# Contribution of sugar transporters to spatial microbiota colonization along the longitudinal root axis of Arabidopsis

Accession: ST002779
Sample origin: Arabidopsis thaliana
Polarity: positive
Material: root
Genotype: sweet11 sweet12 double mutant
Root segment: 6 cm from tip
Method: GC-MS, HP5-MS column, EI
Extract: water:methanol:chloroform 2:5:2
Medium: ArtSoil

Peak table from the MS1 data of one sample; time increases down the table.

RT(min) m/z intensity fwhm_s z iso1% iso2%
8.45 129.0 5.4e3 2 - - -
8.45 85.1 3.8e3 2 - - -
8.45 99.0 1.6e3 2 - - -
8.45 84.0 1.4e3 3 - - -
8.46 145.0 3.2e3 2 - - -
8.46 66.9 1.8e3 2 - - -
8.46 173.0 1.4e3 1 1 21 -
8.46 157.0 2.7e3 2 - - -
8.48 228.0 6.6e3 1 - - -
8.48 229.0 1.8e3 1 - - -
8.48 70.0 2.8e3 2 - - -
8.48 98.0 2.4e3 2 - - -
8.48 125.1 2.1e3 2 - - -
8.49 211.0 2.0e3 2 - - -
8.50 171.0 3.8e3 2 1 16 -
8.51 186.0 2.0e3 1 - - -
8.56 101.0 3.9e3 1 - - -
8.56 114.1 3.6e3 2 - - -
8.56 172.1 3.1e3 2 - - -
8.56 102.0 2.9e3 2 - - -
8.56 88.0 1.6e3 3 - - -
8.57 133.0 9.6e3 2 - - -
8.57 262.1 7.4e3 2 1 27 13
8.57 117.0 3.8e3 4 - - -
8.57 87.0 3.0e3 2 - - -
8.57 188.0 2.9e3 1 - - -
8.57 144.0 1.5e3 2 - - -
8.58 259.0 3.2e3 1 1 19 -
8.58 180.0 2.4e3 2 - - -
8.60 240.0 6.3e3 2 1 25 17
8.61 201.1 2.3e3 2 - - -
8.62 232.1 1.1e4 2 - - -
8.62 100.0 5.9e3 1 - - -
8.62 260.1 5.1e3 2 1 26 -
8.62 233.1 3.3e3 1 - - -
8.62 142.0 3.2e3 2 - - -
8.62 170.0 2.5e3 2 - - -
8.63 128.1 3.4e3 3 - - -
8.64 156.0 4.4e3 2 - - -
8.64 155.1 2.5e3 2 - - -
